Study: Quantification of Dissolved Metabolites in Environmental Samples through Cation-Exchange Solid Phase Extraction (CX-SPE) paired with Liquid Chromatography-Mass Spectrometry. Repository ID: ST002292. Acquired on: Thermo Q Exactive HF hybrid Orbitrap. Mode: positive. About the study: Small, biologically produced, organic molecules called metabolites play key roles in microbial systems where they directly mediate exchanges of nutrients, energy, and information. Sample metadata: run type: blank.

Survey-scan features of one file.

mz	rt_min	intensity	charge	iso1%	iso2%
369.184	1.57	4.2e4	-	-	-
296.129	1.57	4.2e4	-	-	-
360.181	1.57	3.7e4	-	-	-
121.029	1.57	3.6e4	-	-	-
332.222	1.57	3.5e4	-	-	-
348.127	1.57	3.3e4	-	-	-
505.222	1.57	3.1e4	-	-	-
325.144	1.57	3.0e4	-	-	-
193.159	1.57	2.8e4	-	-	-
269.117	1.58	1.1e5	-	-	-
272.143	1.58	1.0e5	-	-	-
275.129	1.58	9.0e4	-	-	-
316.191	1.58	8.9e4	-	-	-
208.155	1.58	8.1e4	-	-	-
229.123	1.58	7.5e4	-	-	-
328.156	1.58	6.7e4	-	-	-
284.186	1.58	6.6e4	-	-	-
247.165	1.58	6.6e4	-	-	-
272.129	1.58	6.1e4	-	-	-
308.186	1.58	6.0e4	-	-	-
511.158	1.58	5.9e4	-	-	-
195.138	1.58	5.4e4	-	-	-
286.144	1.58	5.2e4	-	-	-
317.139	1.58	4.9e4	-	-	-
276.103	1.58	4.9e4	-	-	-
331.202	1.58	4.8e4	-	-	-
286.202	1.58	4.7e4	-	-	-
277.144	1.58	4.4e4	-	-	-
284.166	1.58	4.3e4	-	-	-
345.182	1.58	4.2e4	-	-	-
348.181	1.58	3.9e4	-	-	-
346.202	1.58	3.9e4	-	-	-
126.078	1.58	3.3e4	-	-	-
277.180	1.58	3.2e4	-	-	-
217.123	1.60	1.1e5	-	-	-
298.144	1.60	6.3e4	-	-	-
264.196	1.60	6.3e4	-	-	-
131.107	1.60	5.7e4	-	-	-
285.149	1.60	5.3e4	-	-	-
263.164	1.60	4.9e4	-	-	-
273.089	1.60	4.8e4	-	-	-
283.147	1.60	4.5e4	-	-	-
239.165	1.60	3.7e4	-	-	-
326.254	1.62	1.0e5	-	-	-
300.196	1.62	7.8e4	-	-	-
205.086	1.62	7.6e4	-	-	-
105.034	1.62	7.0e4	-	-	-
235.133	1.62	6.0e4	-	-	-
282.113	1.62	6.0e4	-	-	-
267.102	1.62	6.0e4	-	-	-
235.154	1.62	5.8e4	-	-	-
221.154	1.62	5.4e4	-	-	-
267.159	1.62	5.1e4	-	-	-
241.123	1.62	5.1e4	-	-	-
330.207	1.62	4.9e4	-	-	-
127.016	1.62	4.2e4	-	-	-
186.222	1.62	4.2e4	-	-	-
251.165	1.62	4.0e4	-	-	-
334.165	1.62	4.0e4	-	-	-
237.149	1.62	3.8e4	-	-	-
322.238	1.62	3.7e4	-	-	-
346.166	1.62	3.3e4	-	-	-
197.154	1.62	3.3e4	-	-	-
249.170	1.63	7.4e4	-	-	-
140.011	1.63	5.9e4	-	-	-
266.196	1.63	4.5e4	-	-	-
172.170	1.63	3.8e4	-	-	-
191.164	1.65	1.0e5	-	-	-
155.047	1.65	6.5e4	-	-	-
225.196	1.65	5.1e4	-	-	-
223.112	1.65	5.0e4	-	-	-
177.149	1.65	4.6e4	-	-	-
240.181	1.65	3.5e4	-	-	-
249.112	1.66	7.7e4	-	-	-
225.149	1.66	7.1e4	-	-	-
123.081	1.66	6.8e4	-	-	-
223.133	1.66	3.6e4	-	-	-
302.176	1.68	9.4e4	-	-	-
234.134	1.68	9.2e4	-	-	-
173.081	1.68	8.8e4	-	-	-
215.107	1.68	7.2e4	-	-	-
257.118	1.68	5.8e4	-	-	-
252.218	1.68	5.6e4	-	-	-
241.086	1.68	5.2e4	-	-	-
169.086	1.68	5.0e4	-	-	-
299.128	1.68	4.8e4	-	-	-
207.138	1.68	4.6e4	-	-	-
220.170	1.68	4.5e4	-	-	-
95.050	1.68	4.4e4	-	-	-
209.118	1.68	4.4e4	-	-	-
278.212	1.68	4.2e4	-	-	-
189.128	1.68	3.9e4	-	-	-
408.223	1.68	3.6e4	-	-	-
125.096	1.68	3.6e4	-	-	-
93.070	1.68	3.0e4	-	-	-
181.123	1.69	9.8e4	-	-	-
245.118	1.69	8.2e4	-	-	-
250.144	1.69	8.1e4	-	-	-
257.234	1.69	7.8e4	-	-	-
115.076	1.69	7.5e4	-	-	-
211.133	1.69	6.9e4	-	-	-
292.191	1.69	5.7e4	-	-	-
294.170	1.69	5.7e4	-	-	-
256.134	1.69	5.4e4	-	-	-
323.207	1.69	5.3e4	-	-	-
105.070	1.69	4.6e4	-	-	-
135.117	1.69	4.0e4	-	-	-
246.186	1.69	3.7e4	-	-	-
284.128	1.69	3.7e4	-	-	-
91.051	1.69	3.7e4	-	-	-
83.086	1.71	1.0e5	-	-	-
296.244	1.71	9.0e4	-	-	-
274.144	1.71	8.7e4	-	-	-
262.181	1.71	8.0e4	-	-	-
308.223	1.71	8.0e4	-	-	-
280.191	1.71	7.2e4	-	-	-
227.107	1.71	6.6e4	-	-	-
206.154	1.71	6.3e4	-	-	-
304.155	1.71	5.2e4	-	-	-
272.165	1.71	4.9e4	-	-	-
183.138	1.71	4.8e4	-	-	-
244.170	1.71	4.5e4	-	-	-
274.202	1.71	4.3e4	-	-	-
236.149	1.71	4.2e4	-	-	-
268.212	1.71	3.9e4	-	-	-
340.233	1.71	3.7e4	-	-	-
253.144	1.71	3.5e4	-	-	-
318.171	1.73	1.0e5	-	-	-
294.207	1.73	9.8e4	-	-	-
209.154	1.73	7.8e4	-	-	-
227.164	1.73	6.8e4	-	-	-
258.149	1.73	6.5e4	-	-	-
282.207	1.73	6.4e4	-	-	-
97.065	1.73	6.2e4	-	-	-
254.176	1.73	5.7e4	-	-	-
243.102	1.73	5.0e4	-	-	-
224.201	1.73	4.7e4	-	-	-
111.081	1.73	4.5e4	-	-	-
195.102	1.73	4.1e4	-	-	-
268.134	1.73	3.8e4	-	-	-
290.212	1.73	3.6e4	-	-	-
234.149	1.74	1.1e5	-	-	-
173.165	1.74	9.5e4	-	-	-
266.176	1.74	9.1e4	-	-	-
246.149	1.74	8.3e4	-	-	-
211.097	1.74	7.3e4	-	-	-
261.112	1.74	6.9e4	-	-	-
213.160	1.74	6.9e4	-	-	-
123.117	1.74	6.1e4	-	-	-
288.228	1.74	6.1e4	-	-	-
151.112	1.74	6.1e4	-	-	-
169.123	1.74	6.1e4	-	-	-
304.191	1.74	5.8e4	-	-	-
211.116	1.74	5.7e4	-	-	-
382.441	1.74	5.4e4	-	-	-
193.123	1.74	5.4e4	-	-	-
268.155	1.74	5.2e4	-	-	-
290.139	1.74	5.1e4	-	-	-
121.102	1.74	5.0e4	-	-	-
337.209	1.74	4.8e4	-	-	-
247.097	1.74	4.5e4	-	-	-
288.196	1.74	4.5e4	-	-	-
242.118	1.74	4.5e4	-	-	-
221.118	1.74	4.0e4	-	-	-
248.165	1.76	1.0e5	-	-	-
252.196	1.76	9.1e4	-	-	-
211.079	1.76	8.8e4	-	-	-
248.128	1.76	8.7e4	-	-	-
208.170	1.76	8.1e4	-	-	-
276.160	1.76	7.9e4	-	-	-
235.076	1.76	7.6e4	-	-	-
278.176	1.76	7.1e4	-	-	-
89.072	1.76	6.5e4	-	-	-
314.139	1.76	5.0e4	-	-	-
133.101	1.76	4.5e4	-	-	-
152.082	1.76	4.1e4	-	-	-
178.087	1.76	3.3e4	-	-	-
237.170	1.77	1.0e5	-	-	-
202.123	1.77	9.5e4	-	-	-
260.165	1.77	8.8e4	-	-	-
218.155	1.77	8.5e4	-	-	-
289.249	1.77	8.3e4	-	-	-
288.160	1.77	7.4e4	-	-	-
252.160	1.77	7.4e4	-	-	-
290.175	1.77	7.1e4	-	-	-
223.116	1.77	6.7e4	-	-	-
155.107	1.77	6.1e4	-	-	-
302.139	1.77	6.0e4	-	-	-
288.123	1.77	5.7e4	-	-	-
175.112	1.77	5.3e4	-	-	-
201.091	1.77	5.2e4	-	-	-
207.084	1.77	4.0e4	-	-	-
218.139	1.77	3.8e4	-	-	-
183.102	1.79	1.1e5	-	-	-
179.128	1.79	8.4e4	-	-	-
253.086	1.79	8.1e4	-	-	-
177.091	1.79	6.6e4	-	-	-
230.154	1.79	6.5e4	-	-	-
107.086	1.79	5.8e4	-	-	-
316.155	1.79	5.1e4	-	-	-
179.107	1.79	3.9e4	-	-	-
218.118	1.80	9.6e4	-	-	-
204.102	1.80	9.3e4	-	-	-
177.128	1.80	7.9e4	-	-	-
246.170	1.80	6.2e4	-	-	-
381.204	1.80	5.4e4	-	-	-
119.086	1.80	4.6e4	-	-	-
230.085	1.80	4.2e4	-	-	-
220.134	1.82	1.0e5	-	-	-
230.118	1.82	9.3e4	-	-	-
158.097	1.82	8.7e4	-	-	-
216.139	1.82	8.7e4	-	-	-
274.181	1.82	7.8e4	-	-	-
236.129	1.82	7.6e4	-	-	-
159.149	1.82	7.4e4	-	-	-
280.155	1.82	5.7e4	-	-	-
240.160	1.82	4.8e4	-	-	-
134.097	1.82	4.1e4	-	-	-
242.223	1.83	1.1e5	-	-	-
95.086	1.83	8.4e4	-	-	-
267.181	1.83	4.0e4	-	-	-
169.069	1.83	3.9e4	-	-	-
117.091	1.85	1.1e5	-	-	-
195.084	1.85	1.1e5	-	-	-
234.113	1.85	9.9e4	-	-	-
136.076	1.85	9.5e4	-	-	-
168.066	1.85	9.2e4	-	-	-
232.133	1.85	9.0e4	-	-	-
296.171	1.85	8.6e4	-	-	-
223.154	1.85	7.7e4	-	-	-
166.975	1.85	5.7e4	-	-	-
165.091	1.85	5.5e4	-	-	-
179.118	1.85	4.8e4	-	-	-
228.102	1.85	4.1e4	-	-	-
250.108	1.85	3.9e4	-	-	-
449.338	1.85	3.3e4	-	-	-
155.053	1.87	1.1e5	-	-	-
216.160	1.87	9.1e4	-	-	-
264.160	1.87	9.0e4	-	-	-
371.229	1.87	7.5e4	-	-	-
231.102	1.87	7.4e4	-	-	-
390.286	1.87	6.9e4	-	-	-
286.157	1.87	5.9e4	-	-	-
286.249	1.87	5.2e4	-	-	-
270.171	1.87	5.1e4	-	-	-
403.281	1.87	5.0e4	-	-	-
277.155	1.87	4.9e4	-	-	-
277.200	1.87	4.2e4	-	-	-
242.176	1.87	4.0e4	-	-	-
254.118	1.87	3.8e4	-	-	-
358.164	1.87	3.7e4	-	-	-
159.113	1.88	8.6e4	-	-	-
175.076	1.88	8.5e4	-	-	-
196.133	1.88	8.3e4	-	-	-
265.165	1.88	7.9e4	-	-	-
152.128	1.88	7.3e4	-	-	-
161.096	1.88	5.2e4	-	-	-
324.077	1.88	4.0e4	-	-	-
291.196	1.88	3.2e4	-	-	-
313.997	1.88	3.1e4	-	-	-
202.217	1.90	6.2e4	-	-	-
134.091	1.90	6.2e4	-	-	-
252.145	1.90	5.9e4	-	-	-
237.197	1.90	4.4e4	-	-	-
108.081	1.90	4.2e4	-	-	-
253.165	1.90	3.9e4	-	-	-
312.276	1.90	3.9e4	-	-	-
264.123	1.90	3.7e4	-	-	-
187.080	1.91	6.8e4	-	-	-
271.097	1.91	5.3e4	-	-	-
170.154	1.91	5.1e4	-	-	-
150.100	1.91	5.0e4	-	-	-
490.287	1.91	4.8e4	-	-	-
157.134	1.91	4.5e4	-	-	-
145.134	1.91	4.5e4	-	-	-
345.181	1.91	3.7e4	-	-	-
107.050	1.91	2.9e4	-	-	-
216.102	1.93	8.1e4	-	-	-
193.134	1.93	7.9e4	-	-	-
115.076	1.93	4.7e4	-	-	-
288.229	1.93	4.7e4	-	-	-
186.092	1.93	3.8e4	-	-	-
346.271	1.93	3.6e4	-	-	-
277.144	1.93	3.4e4	-	-	-
722.511	1.93	2.9e4	-	-	-
320.186	1.94	6.4e4	-	-	-
98.985	1.94	4.1e4	-	-	-
401.248	1.94	4.1e4	-	-	-
137.096	1.94	3.8e4	-	-	-
135.097	1.94	3.2e4	-	-	-
169.134	1.96	9.8e4	-	-	-
141.037	1.96	6.5e4	-	-	-
270.113	1.96	5.9e4	-	-	-
131.118	1.96	5.2e4	-	-	-
370.963	1.96	4.9e4	-	-	-
121.029	1.96	4.6e4	-	-	-
335.197	1.96	4.5e4	-	-	-
198.124	1.96	4.3e4	-	-	-
331.202	1.96	3.6e4	-	-	-
458.026	1.96	3.6e4	-	-	-
140.071	1.96	2.9e4	-	-	-
278.212	1.96	2.7e4	-	-	-
130.065	1.97	9.1e4	-	-	-
316.064	1.97	7.6e4	-	-	-
328.233	1.97	7.5e4	-	-	-
209.139	1.97	6.6e4	-	-	-
484.180	1.97	5.8e4	-	-	-
258.113	1.97	3.7e4	-	-	-
213.037	1.97	3.3e4	-	-	-
217.107	1.97	3.2e4	-	-	-
125.096	1.99	6.4e4	-	-	-
179.128	1.99	6.2e4	-	-	-
467.153	1.99	6.0e4	-	-	-
120.081	1.99	5.5e4	-	-	-
208.080	1.99	5.4e4	-	-	-
667.162	1.99	4.4e4	-	-	-
246.243	1.99	4.2e4	-	-	-
143.107	2.00	1.1e5	-	-	-
192.160	2.00	7.8e4	-	-	-
341.104	2.00	7.0e4	-	-	-
394.190	2.00	3.3e4	-	-	-
269.035	2.02	7.9e4	-	-	-
161.108	2.02	5.8e4	-	-	-
251.992	2.02	4.4e4	-	-	-
355.935	2.02	3.5e4	-	-	-
139.988	2.02	3.4e4	-	-	-
299.161	2.02	3.3e4	-	-	-
248.186	2.04	1.1e5	-	-	-
456.074	2.04	1.1e5	-	-	-
185.118	2.04	8.2e4	-	-	-
446.261	2.04	8.0e4	-	-	-
394.234	2.04	5.8e4	-	-	-
85.066	2.04	5.0e4	-	-	-
221.081	2.04	3.7e4	-	-	-
250.108	2.04	3.5e4	-	-	-
298.155	2.05	6.1e4	-	-	-
177.103	2.05	5.5e4	-	-	-
111.045	2.05	5.3e4	-	-	-
195.113	2.05	3.7e4	-	-	-
261.132	2.05	3.5e4	-	-	-
298.177	2.05	2.8e4	-	-	-
273.058	2.07	9.5e4	-	-	-
343.296	2.07	8.4e4	-	-	-
173.129	2.07	4.0e4	-	-	-
171.102	2.07	3.6e4	-	-	-
147.092	2.07	3.2e4	-	-	-
126.086	2.07	2.8e4	-	-	-
233.129	2.08	5.3e4	-	-	-
411.177	2.08	3.7e4	-	-	-
336.327	2.08	3.2e4	-	-	-
280.155	2.08	3.1e4	-	-	-
157.043	2.10	9.9e4	-	-	-
127.022	2.10	9.8e4	-	-	-
274.202	2.10	3.9e4	-	-	-
238.156	2.10	3.9e4	-	-	-
89.072	2.10	3.3e4	-	-	-
275.278	2.10	3.3e4	-	-	-
134.072	2.11	4.3e4	-	-	-
216.160	2.13	8.4e4	-	-	-
68.050	2.13	3.1e4	-	-	-
177.113	2.14	1.0e5	-	-	-
96.081	2.14	8.9e4	-	-	-
163.087	2.14	6.6e4	-	-	-
353.124	2.14	5.9e4	-	-	-
143.118	2.14	5.7e4	-	-	-
274.213	2.14	4.8e4	-	-	-
123.056	2.14	4.4e4	-	-	-
107.050	2.14	3.3e4	-	-	-
442.058	2.16	8.1e4	-	-	-
174.186	2.16	7.2e4	-	-	-
271.997	2.16	5.6e4	-	-	-
653.147	2.16	3.8e4	-	-	-
134.060	2.16	3.8e4	-	-	-
214.050	2.17	1.1e5	-	-	-
183.150	2.17	1.0e5	-	-	-
260.128	2.17	7.7e4	-	-	-
334.202	2.17	6.4e4	-	-	-
116.071	2.17	6.4e4	-	-	-
122.060	2.17	5.5e4	-	-	-
197.100	2.17	4.6e4	-	-	-
128.107	2.19	1.0e5	-	-	-
290.139	2.19	3.0e4	-	-	-
396.169	2.19	2.9e4	-	-	-
73.066	2.19	2.7e4	-	-	-
200.107	2.21	7.0e4	-	-	-
180.066	2.22	1.1e5	-	-	-
254.118	2.22	1.1e5	-	-	-
225.160	2.22	8.4e4	-	-	-
239.016	2.22	6.7e4	-	-	-
382.260	2.22	6.7e4	-	-	-
161.071	2.22	4.8e4	-	-	-
131.061	2.22	4.3e4	-	-	-
133.076	2.22	3.6e4	-	-	-
151.087	2.24	1.0e5	-	-	-
178.087	2.24	9.5e4	-	-	-
129.103	2.24	7.6e4	-	-	-
222.076	2.24	7.0e4	-	-	-
284.197	2.24	6.9e4	-	-	-
115.123	2.24	4.2e4	-	-	-
283.166	2.24	4.0e4	-	-	-
